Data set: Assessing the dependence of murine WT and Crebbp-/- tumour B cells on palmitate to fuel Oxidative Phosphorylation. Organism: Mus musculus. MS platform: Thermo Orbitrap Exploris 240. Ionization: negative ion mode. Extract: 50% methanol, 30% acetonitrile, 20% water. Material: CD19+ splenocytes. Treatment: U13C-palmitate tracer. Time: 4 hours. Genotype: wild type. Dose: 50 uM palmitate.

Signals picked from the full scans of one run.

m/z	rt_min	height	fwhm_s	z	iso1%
255.224	1.42	2.1e6	14	1	18
157.123	1.42	1.4e6	8	-	-
255.240	1.42	1.3e6	11	-	-
365.246	1.42	1.3e6	13	1	23
413.197	1.42	1.3e6	13	-	-
695.564	1.43	4.3e6	13	1	46
723.595	1.43	3.4e6	13	1	46
667.533	1.43	1.7e6	14	1	53
694.568	1.43	1.2e6	13	-	-
480.310	1.43	8.1e5	12	1	24
163.062	1.45	1.6e6	14	-	-
157.123	1.46	1.2e6	7	-	-
81.046	1.48	2.4e6	25	-	-
255.226	1.48	1.6e6	6	-	-
165.041	1.48	1.2e6	5	-	-
584.357	1.49	9.4e6	10	1	29
570.341	1.49	7.6e5	9	1	36
556.326	1.51	1.3e7	9	1	28
409.236	1.51	1.1e6	7	1	22
135.093	1.54	1.6e6	8	-	-
171.103	1.54	1.0e6	5	1	10
237.124	1.55	2.7e6	16	1	16
80.965	1.55	9.3e5	9	-	-
183.082	1.58	1.1e8	5	1	10
182.076	1.58	4.4e6	5	1	14
139.093	1.58	1.6e6	5	1	8
367.172	1.58	1.4e6	4	1	22
310.130	1.58	1.0e6	5	1	14
394.170	1.60	7.4e5	9	1	17
169.098	1.64	2.8e6	13	1	10
218.103	1.64	9.9e5	6	1	13
166.054	1.66	8.6e6	16	-	-
80.965	1.66	1.4e6	19	-	-
91.022	1.74	7.5e5	13	-	-
75.009	1.78	2.0e6	3	-	-
94.981	1.78	1.4e6	39	-	-
75.009	1.87	3.3e7	4	-	-
91.022	1.87	8.5e5	6	1	8
75.009	1.89	3.5e7	4	-	-
183.082	1.90	1.9e7	4	-	-
75.009	1.92	4.9e7	8	-	-
75.009	1.94	4.6e7	4	-	-
91.022	1.94	9.4e5	13	-	-
75.009	1.98	5.1e7	4	-	-
81.046	1.98	1.5e6	5	-	-
75.009	2.00	5.3e7	4	1	3
75.009	2.03	5.5e7	5	1	3
75.009	2.06	5.5e7	4	1	3
75.009	2.09	5.6e7	6	-	-
163.062	2.11	1.5e6	32	-	-
81.046	2.15	2.6e6	10	-	-
135.093	2.15	2.3e6	8	-	-
75.009	2.18	5.3e7	7	1	0
135.093	2.21	2.6e6	4	-	-
98.949	2.23	1.2e6	13	-	-
149.108	2.23	9.3e5	7	-	-
75.009	2.26	4.7e7	4	1	0
75.009	2.29	4.4e7	4	1	0
81.046	2.29	4.3e6	8	-	-
135.093	2.29	3.8e6	5	-	-
186.104	2.29	1.4e6	6	-	-
149.108	2.29	1.3e6	4	-	-
200.119	2.29	9.0e5	13	-	-
157.123	2.31	1.8e6	13	-	-
75.009	2.34	3.7e7	5	-	-
135.093	2.42	4.9e6	8	1	10
176.010	2.42	1.8e6	7	1	8
149.108	2.42	1.7e6	8	1	10
81.046	2.43	6.4e6	6	1	5
166.054	2.43	6.0e6	8	-	-
157.123	2.43	2.5e6	14	1	11
186.104	2.43	1.9e6	8	-	-
94.981	2.43	1.6e6	18	-	-
163.062	2.43	1.6e6	24	-	-
81.046	2.46	6.2e6	4	-	-
81.046	2.51	5.5e6	4	-	-
166.054	2.56	9.4e6	9	1	5
200.119	2.56	1.7e6	19	1	13
584.357	2.59	1.1e7	5	1	30
237.124	2.59	6.1e6	6	1	14
186.104	2.59	2.5e6	10	-	-
129.019	2.59	7.7e5	32	-	-
556.326	2.60	1.6e7	4	1	27
171.066	2.60	1.7e6	4	-	-
157.123	2.60	1.6e6	121	-	-
115.076	2.60	1.5e6	4	-	-
409.236	2.60	1.1e6	4	1	20
570.341	2.60	1.0e6	4	1	37
110.025	2.60	9.2e5	5	-	-
480.310	2.60	8.9e5	5	1	27
582.341	2.60	7.5e5	4	-	-
183.082	2.62	3.7e8	3	1	3
182.076	2.62	1.4e7	4	1	17
367.172	2.62	9.8e6	3	-	-
202.079	2.62	4.8e6	4	1	16
85.030	2.62	2.0e6	4	-	-
394.170	2.62	1.7e6	6	1	19
389.154	2.62	1.0e6	3	-	-
226.109	2.62	7.6e5	4	-	-
209.046	2.62	7.5e5	4	-	-
163.062	2.63	1.6e6	37	-	-
482.254	2.63	1.4e6	5	2	49
75.009	2.65	6.3e6	8	-	-
80.965	2.66	8.7e5	29	-	-
166.054	2.74	6.6e6	7	-	-
81.046	2.80	2.1e6	7	-	-
80.965	2.80	7.8e5	14	-	-
166.054	2.82	6.7e6	6	-	-
178.051	2.85	9.2e5	5	-	-
94.981	2.90	1.7e6	28	-	-
178.051	2.91	1.2e6	5	1	11
180.058	2.93	9.2e5	9	-	-
218.103	2.93	7.5e5	11	1	9
166.054	2.99	6.6e6	17	-	-
166.018	3.04	4.3e6	5	-	-
80.965	3.07	7.6e5	16	-	-
81.046	3.08	2.1e6	26	-	-
166.018	3.13	7.6e6	6	1	5
94.981	3.13	1.9e6	14	1	1
166.054	3.30	6.6e6	6	-	-
80.965	3.37	7.3e5	5	-	-
166.054	3.38	6.6e6	16	-	-
81.046	3.40	2.0e6	5	-	-
163.062	3.41	1.3e6	35	-	-
170.997	3.45	7.5e5	52	-	-
80.965	3.45	7.4e5	12	-	-
169.098	3.54	7.3e5	50	-	-
166.054	3.62	6.5e6	6	-	-
81.046	3.73	2.1e6	29	-	-
166.054	3.74	6.3e6	5	-	-
81.046	3.80	2.1e6	19	-	-
166.054	3.82	6.7e6	8	-	-
94.981	3.84	2.5e6	5	-	-
80.965	3.90	7.4e5	5	-	-
170.997	3.99	8.1e5	16	-	-
237.091	4.01	2.2e6	16	1	9
163.062	4.01	1.3e6	51	-	-
166.054	4.02	6.5e6	11	-	-
166.054	4.12	6.7e6	5	-	-
94.981	4.13	2.8e6	5	-	-
128.035	4.13	9.0e5	12	1	10
94.981	4.18	2.8e6	12	-	-
128.035	4.18	9.4e5	4	-	-
166.054	4.20	6.4e6	4	-	-
186.104	4.20	9.1e5	205	-	-
170.997	4.26	8.1e5	35	-	-
94.981	4.27	2.8e6	7	-	-
81.046	4.29	2.1e6	21	-	-
166.054	4.34	6.5e6	13	-	-
94.981	4.37	2.8e6	5	-	-
94.981	4.43	2.8e6	5	-	-
81.046	4.49	2.0e6	8	-	-
94.981	4.51	3.0e6	7	-	-
169.098	4.52	8.1e5	43	-	-
166.054	4.59	6.4e6	4	-	-
81.046	4.62	2.0e6	4	-	-
166.054	4.65	7.1e6	10	-	-
81.046	4.65	2.1e6	12	-	-
80.965	4.65	7.2e5	7	-	-
163.062	4.69	1.3e6	10	-	-
170.997	4.71	8.2e5	8	-	-
81.046	4.73	2.1e6	6	-	-
157.123	4.74	8.7e5	10	-	-
81.046	4.79	2.0e6	5	-	-
94.981	4.80	2.9e6	8	-	-
163.062	4.80	1.3e6	13	-	-
170.997	4.85	9.3e5	25	-	-
94.981	4.87	2.9e6	7	-	-
157.123	4.87	8.2e5	11	-	-
80.965	4.98	7.3e5	7	-	-
166.054	5.01	6.6e6	16	-	-
94.981	5.01	3.1e6	15	-	-
81.046	5.01	1.8e6	8	-	-
172.958	5.02	8.0e5	20	-	-
163.062	5.07	1.3e6	19	-	-
169.098	5.10	8.5e5	6	-	-
172.958	5.12	9.0e5	5	-	-
80.965	5.12	7.5e5	8	-	-
169.098	5.18	8.5e5	9	-	-
166.054	5.26	7.1e6	19	-	-
94.981	5.27	3.2e6	18	-	-
80.965	5.30	7.5e5	12	-	-
172.958	5.32	1.0e6	13	-	-
163.062	5.35	1.2e6	4	-	-
80.965	5.38	7.7e5	4	-	-
94.981	5.41	3.2e6	19	-	-
81.046	5.44	1.7e6	6	-	-
163.062	5.46	1.3e6	7	-	-
166.054	5.49	7.1e6	4	-	-
81.046	5.49	1.6e6	8	-	-
169.098	5.49	9.3e5	7	-	-
169.098	5.57	9.1e5	5	-	-
163.062	5.58	1.2e6	7	-	-
170.997	5.58	9.5e5	27	-	-
172.958	5.60	1.2e6	21	-	-
80.965	5.60	8.4e5	20	-	-
166.054	5.63	8.4e6	15	-	-
163.062	5.68	1.2e6	6	-	-
169.098	5.68	9.3e5	7	-	-
94.981	5.71	3.2e6	12	-	-
